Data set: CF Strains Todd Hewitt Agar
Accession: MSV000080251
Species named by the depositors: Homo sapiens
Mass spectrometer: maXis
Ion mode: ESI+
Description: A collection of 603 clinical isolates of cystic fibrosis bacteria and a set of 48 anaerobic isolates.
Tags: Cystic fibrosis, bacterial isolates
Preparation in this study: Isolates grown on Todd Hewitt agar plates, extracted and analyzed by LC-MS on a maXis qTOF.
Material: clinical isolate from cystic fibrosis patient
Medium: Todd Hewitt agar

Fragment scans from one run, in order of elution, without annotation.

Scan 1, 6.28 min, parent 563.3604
TOP (over 60%): m/z 292.166	294.182
MID (5 to 25%): m/z 197.979	272.201	293.171	295.185
LOW (up to 5%): m/z 82.117	94.894	132.904	143.970	149.013	153.884	176.995	234.978	289.191	293.129	293.215	294.141	296.169	310.174	480.867

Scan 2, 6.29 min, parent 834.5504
TOP (over 60%): m/z 294.182
HIGH (25 to 60%): m/z 292.165
MID (5 to 25%): m/z 293.170	295.186	312.190	565.377
LOW (up to 5%): m/z 563.357

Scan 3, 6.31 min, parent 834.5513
TOP (over 60%): m/z 294.181
HIGH (25 to 60%): m/z 292.165
MID (5 to 25%): m/z 272.200	293.169	295.185	312.188	565.374
LOW (up to 5%): m/z 288.195	563.364	564.362

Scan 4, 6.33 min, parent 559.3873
TOP (over 60%): m/z 270.182	272.199	288.193
HIGH (25 to 60%): m/z 292.166
MID (5 to 25%): m/z 132.003	149.011	162.895	171.110	171.836	176.060	185.124	191.016	198.794	226.894	236.806	241.149	271.180	273.205	286.045	286.203	286.314	287.035	288.242	289.199	294.942	295.995	312.193	312.942	332.989	360.336	362.835	369.221	371.168	379.943	436.972	496.723

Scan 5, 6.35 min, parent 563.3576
TOP (over 60%): m/z 294.181
HIGH (25 to 60%): m/z 273.204	292.165
MID (5 to 25%): m/z 98.945	135.000	136.919	149.011	173.081	193.037	227.145	240.128	242.868	248.988	271.063	271.191	272.197	272.223	286.991	289.198	293.160	293.194	294.218	295.185	297.183	310.170	321.991	322.280	351.120	365.346	382.933	420.007	432.053	494.886	503.111	551.206	561.333

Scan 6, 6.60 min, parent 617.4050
TOP (over 60%): m/z 320.198
HIGH (25 to 60%): m/z 321.201
MID (5 to 25%): m/z 131.009	297.306	318.181	320.246	322.203	347.305	445.915	506.792	523.199
LOW (up to 5%): m/z 181.097	221.006	282.984	299.208	319.219	324.374	341.183	356.828	361.220	388.967	407.195	411.947	415.955	419.469	425.041	477.551	483.551	512.307	550.068	581.520

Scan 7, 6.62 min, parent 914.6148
TOP (over 60%): m/z 320.198
HIGH (25 to 60%): m/z 321.201
MID (5 to 25%): m/z 151.007	151.027	197.093	202.022	204.945	318.179	319.912	320.029	321.254	324.236	324.293	338.207	397.367	414.978	456.174	456.289	568.004	578.523	588.265	614.904	617.407	618.403	642.901	696.119	711.248	715.895	763.099	805.067	820.181	822.021	823.070	823.252	825.027	846.822

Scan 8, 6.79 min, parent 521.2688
TOP (over 60%): m/z 351.137
MID (5 to 25%): m/z 55.969	104.990	116.993	139.073	143.094	144.066	149.013	150.020	158.020	182.096	187.068	202.107	205.081	205.104	206.080	233.115	247.091	247.116	249.007	249.139	253.146	254.020	313.262	315.080	352.141	353.155	379.107	379.168	380.170	397.038	480.257	521.267
LOW (up to 5%): m/z 135.003	215.105	291.077

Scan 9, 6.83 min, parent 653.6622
TOP (over 60%): m/z 327.335
HIGH (25 to 60%): m/z 310.310
MID (5 to 25%): m/z 124.061	130.997	149.071	227.907	253.009	264.899	274.181	286.156	290.805	308.285	311.330	321.218	325.320	326.317	328.338	328.372	329.340	345.197	349.316	354.122	358.057	375.196	377.993	379.037	417.030	428.190	443.923	488.297	500.723	523.885	526.916	527.044	550.100	651.427

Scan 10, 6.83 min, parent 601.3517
TOP (over 60%): m/z 601.351
HIGH (25 to 60%): m/z 211.127
MID (5 to 25%): m/z 87.044	131.066	176.974	187.065	187.098	229.163	241.087	267.157	268.741	271.194	272.206	283.044	296.861	303.158	309.162	335.089	336.054	345.943	357.184	358.192	372.939	391.165	426.185	429.211	434.002	449.873	458.240	458.311	465.099	486.932	498.666	567.392	578.283	599.348

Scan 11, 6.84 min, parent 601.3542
TOP (over 60%): m/z 601.355
HIGH (25 to 60%): m/z 357.184
MID (5 to 25%): m/z 99.042	125.066	125.142	187.055	203.040	211.130	215.074	236.287	243.095	245.042	258.104	267.163	270.179	271.115	284.139	310.310	315.190	327.181	328.340	338.021	339.184	345.031	347.057	347.302	358.181	381.258	389.210	393.024	401.973	410.153	416.048	455.295	485.280	549.383

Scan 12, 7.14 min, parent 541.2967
TOP (over 60%): m/z 541.297
HIGH (25 to 60%): m/z 211.129	353.231	371.166
MID (5 to 25%): m/z 84.082	129.056	131.002	148.165	151.004	151.036	153.133	159.019	183.098	212.059	217.859	223.045	229.073	229.084	235.164	242.296	260.955	277.086	290.054	320.948	344.983	354.229	355.233	365.149	371.214	372.171	373.186	379.143	390.078	399.200	473.122	536.152

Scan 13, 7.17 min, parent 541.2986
TOP (over 60%): m/z 371.167	541.294
HIGH (25 to 60%): m/z 183.098	229.068	353.229
MID (5 to 25%): m/z 90.118	104.992	112.992	114.102	127.086	135.001	151.037	158.951	210.975	211.057	211.101	211.129	234.880	256.252	257.080	267.118	282.907	283.148	292.983	311.138	332.242	343.025	354.234	355.234	370.992	371.249	372.174	373.189	382.269	399.201	400.198

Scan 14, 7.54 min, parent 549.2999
TOP (over 60%): m/z 379.168
MID (5 to 25%): m/z 104.990	135.125	139.068	149.027	153.123	205.082	215.110	227.086	232.980	233.110	234.129	238.941	242.286	261.162	287.719	325.024	351.142	352.135	361.152	365.160	379.119	379.288	379.653	379.870	380.170	380.719	381.176	382.171	397.336	418.269	505.272	546.498	547.316	549.299
LOW (up to 5%): m/z 379.217

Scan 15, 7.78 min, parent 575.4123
TOP (over 60%): m/z 575.409
MID (5 to 25%): m/z 144.066	161.947	168.009	169.021	169.059	170.991	176.982	215.071	223.119	239.073	243.067	244.010	262.005	266.095	283.084	287.931	289.232	304.205	307.909	343.121	346.336	351.137	355.287	379.173	387.158	388.199	395.135	405.189	406.185	415.274	429.207	440.291	442.856	458.049	459.262

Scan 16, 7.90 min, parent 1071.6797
TOP (over 60%): m/z 541.333	553.333
HIGH (25 to 60%): m/z 542.336	554.335
MID (5 to 25%): m/z 189.143	543.343	569.331
LOW (up to 5%): m/z 84.895	180.151	189.074	190.153	200.113	373.166	387.298	388.273	534.776	540.135	541.455	555.335	569.288	938.631	984.416

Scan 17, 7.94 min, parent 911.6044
TOP (over 60%): m/z 553.335
HIGH (25 to 60%): m/z 554.335
MID (5 to 25%): m/z 161.137	233.126	316.165	357.187	384.314	473.429	541.292	545.286	555.342	556.958	575.328	585.286	587.249	655.143
LOW (up to 5%): m/z 165.102	214.809	260.993	293.222	314.266	317.173	343.280	385.287	443.861	501.245	541.163	573.333	575.248	576.336	583.080	588.276	591.318	621.282	671.254	907.325

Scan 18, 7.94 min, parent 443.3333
TOP (over 60%): m/z 443.335
MID (5 to 25%): m/z 120.084	129.060	148.980	149.043	227.170	253.184	260.104	270.186	272.204	274.189	306.008	315.292	339.317	399.268	415.267	441.356
LOW (up to 5%): m/z 254.191	269.110	315.151	336.996	405.353

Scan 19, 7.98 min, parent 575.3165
TOP (over 60%): m/z 379.169
MID (5 to 25%): m/z 104.992	113.985	233.110	234.115	244.286	283.262	327.685	379.129	379.226	380.173	381.177	382.183	388.803	400.679	405.189	405.437	411.258	486.025	575.321
LOW (up to 5%): m/z 118.086	201.136	213.053	215.100	277.099	323.946	351.259	367.668	389.273	393.190	405.236	407.192	420.195	429.257

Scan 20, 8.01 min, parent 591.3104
TOP (over 60%): m/z 421.180
HIGH (25 to 60%): m/z 422.182
MID (5 to 25%): m/z 93.071	104.992	129.050	135.019	145.022	147.005	148.160	208.079	215.100	220.251	233.106	234.131	249.022	284.183	290.132	299.319	310.310	317.130	379.171	380.176	380.204	385.228	385.763	416.876	421.255	423.180	424.509	425.210	429.306	460.319	517.065	519.197	523.227	589.366

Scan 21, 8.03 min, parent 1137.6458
TOP (over 60%): m/z 591.310
HIGH (25 to 60%): m/z 592.312
MID (5 to 25%): m/z 421.181	480.369	570.327	577.513	592.387	593.322	594.320
LOW (up to 5%): m/z 381.255	457.224	517.269	587.311	591.215	621.242	686.424	716.842	817.127

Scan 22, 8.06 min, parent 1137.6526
TOP (over 60%): m/z 591.308	592.314
MID (5 to 25%): m/z 135.000	240.060	287.999	312.309	325.278	415.327	421.186	455.338	483.316	544.655	547.465	547.870	563.474	569.332	575.522	576.502	585.097	585.140	586.300	589.365	589.747	591.114	591.367	592.380	593.319	595.329	596.204	651.276	694.494	711.249	749.242	884.547	1046.260	1133.523

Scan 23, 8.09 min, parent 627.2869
TOP (over 60%): m/z 421.182
HIGH (25 to 60%): m/z 422.187
MID (5 to 25%): m/z 104.992	119.008	138.122	147.085	158.921	198.147	217.105	225.008	237.900	273.017	296.252	303.093	312.151	314.823	318.775	333.101	365.160	393.170	394.148	407.809	417.148	419.201	422.259	423.177	423.214	448.286	516.297	563.465	590.326	591.313	591.408	591.447	592.315	607.342

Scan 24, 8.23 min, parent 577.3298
TOP (over 60%): m/z 379.169
HIGH (25 to 60%): m/z 407.198
MID (5 to 25%): m/z 104.993	129.055	130.055	135.116	149.016	171.139	184.135	211.084	233.110	243.129	261.140	279.125	322.317	374.681	380.172	381.175	408.202	574.204	577.331
LOW (up to 5%): m/z 86.091	95.082	103.916	185.147	215.100	270.076	300.266	348.159	379.262	380.999	411.169	413.268	568.512	575.450

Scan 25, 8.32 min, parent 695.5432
TOP (over 60%): m/z 365.266
MID (5 to 25%): m/z 353.268	354.269	366.271
LOW (up to 5%): m/z 367.272	379.167	525.477

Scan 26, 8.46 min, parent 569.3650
TOP (over 60%): m/z 569.369
HIGH (25 to 60%): m/z 423.310
MID (5 to 25%): m/z 90.975	93.071	145.979	169.044	171.082	188.060	207.129	211.128	225.144	225.178	231.066	236.134	237.009	239.061	239.104	239.162	241.026	243.153	251.813	285.216	290.156	293.249	313.270	328.341	342.139	353.263	356.183	371.203	385.221	413.183	424.307	424.341	525.809	567.506

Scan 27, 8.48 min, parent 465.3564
TOP (over 60%): m/z 465.356
MID (5 to 25%): m/z 98.973	132.113	136.005	183.131	184.954	185.950	186.955	216.137	242.284	283.156	297.346	300.156	311.296	313.211	325.287	353.230	353.271
LOW (up to 5%): m/z 193.096	205.006	272.726	314.274	328.324	368.349	369.172	405.306	459.370

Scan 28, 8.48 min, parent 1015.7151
TOP (over 60%): m/z 685.438
HIGH (25 to 60%): m/z 686.438
MID (5 to 25%): m/z 687.445	688.447
LOW (up to 5%): m/z 354.271

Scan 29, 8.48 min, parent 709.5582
TOP (over 60%): m/z 353.267	379.282
HIGH (25 to 60%): m/z 354.269	380.287
MID (5 to 25%): m/z 355.276	378.301	378.333
LOW (up to 5%): m/z 495.296	707.418

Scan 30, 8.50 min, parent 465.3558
TOP (over 60%): m/z 465.354
LOW (up to 5%): m/z 86.094	101.056	118.069	122.906	123.122	151.096	181.081	184.176	184.949	195.012	198.019	202.837	215.089	267.931	297.791	298.344	300.949	306.158	311.303	314.277	329.318	331.233	349.221	353.230	354.052	354.235	361.724	366.158	380.814	411.496	417.962	449.323	463.200	463.337	463.517

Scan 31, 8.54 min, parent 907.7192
TOP (over 60%): m/z 465.355
HIGH (25 to 60%): m/z 466.360
MID (5 to 25%): m/z 117.096	132.026	162.077	189.149	190.148	222.173	242.283	245.170	246.120	267.118	353.280	360.828	379.166	379.277	435.308	455.343	461.378	463.336	466.452	466.564	468.364	468.485	512.096	546.926	575.463	580.232	581.361	603.337	617.369	622.268	663.450	718.878	762.502	858.491

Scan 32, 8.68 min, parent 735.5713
TOP (over 60%): m/z 184.071	379.281
HIGH (25 to 60%): m/z 380.288	591.529
MID (5 to 25%): m/z 116.068	124.123	188.960	195.006	196.012	203.089	207.040	218.161	292.061	292.112	300.172	322.309	323.320	353.221	362.173	364.037	379.192	379.340	379.882	380.362	413.267	420.900	421.181	502.251	589.117	593.542	615.325	618.351	620.295	639.489	709.421	733.270

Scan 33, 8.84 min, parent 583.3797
TOP (over 60%): m/z 583.380
HIGH (25 to 60%): m/z 385.219	437.325
MID (5 to 25%): m/z 130.069	158.020	163.147	169.047	172.043	184.173	187.053	188.062	207.066	209.076	229.001	239.159	240.166	283.259	313.210	314.210	357.178	376.978	386.235	387.221	393.096	420.310	426.297	437.388	438.322	448.293	581.344	581.529
LOW (up to 5%): m/z 103.875	111.044	265.707	525.285	549.189

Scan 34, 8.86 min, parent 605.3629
TOP (over 60%): m/z 407.201
MID (5 to 25%): m/z 96.087	122.061	181.153	194.884	207.117	261.145	263.152	408.204	409.210	437.289	471.338	603.422	605.365
LOW (up to 5%): m/z 156.965	176.031	228.941	244.908	365.940	375.227	379.172	380.175	383.268	398.946	435.227	436.249	455.275	460.430	461.326	513.690	564.395	602.483	603.347	603.498

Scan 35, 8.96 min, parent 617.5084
TOP (over 60%): m/z 617.512
MID (5 to 25%): m/z 124.130	132.101	172.037	198.164	211.061	213.111	221.962	227.064	227.130	260.165	291.080	331.018	337.097	337.228	381.161	419.160	426.259	432.727	443.333	448.947	452.315	453.308	455.092	474.293	475.293	478.233	490.288	518.073	523.463	529.013	578.451	613.605	614.422	615.574	615.704

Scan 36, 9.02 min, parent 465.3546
TOP (over 60%): m/z 465.355
MID (5 to 25%): m/z 127.031	129.136	133.081	158.964	166.929	184.951	193.079	202.147	227.113	248.230	281.052	292.300	295.162	311.081	333.363	348.975	352.893	353.230	353.323	354.238	407.236	408.356	425.304	463.310	463.345

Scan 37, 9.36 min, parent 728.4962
TOP (over 60%): m/z 685.435	686.437
MID (5 to 25%): m/z 563.466	591.534	685.510	687.444	688.445	704.448	728.491
LOW (up to 5%): m/z 233.174

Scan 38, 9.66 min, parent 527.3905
TOP (over 60%): m/z 527.390
MID (5 to 25%): m/z 107.085	133.097	145.048	173.137	184.886	184.905	185.893	191.904	208.022	212.108	260.184	270.174	316.936	330.718	356.659	357.178	359.010	359.096	359.315	371.107	395.009	403.781	415.205	490.404	491.272	509.539	525.293	525.361	525.403

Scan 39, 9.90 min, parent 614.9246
TOP (over 60%): m/z 117.090	177.120	215.163	233.198	264.185	269.816	273.201	288.811	291.208	346.754	390.286	406.165	527.369	547.382	612.901
HIGH (25 to 60%): m/z 140.064	192.179	197.108	276.154	376.831	382.860	397.256	413.259	420.798	430.869	488.324	600.893	611.278	611.396	611.902	612.398	613.364	614.919

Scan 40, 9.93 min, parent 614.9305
TOP (over 60%): m/z 111.077	158.128	173.121	203.128	215.166	235.161	261.163	312.296	353.281	374.900	398.732	414.072	446.710	597.463	611.385	612.925
HIGH (25 to 60%): m/z 135.116	264.185	273.208	278.159	283.259	299.219	312.036	314.989	414.776	417.246	429.280	447.020	461.724	497.385	566.575	573.257	611.874	612.390	612.439	613.143
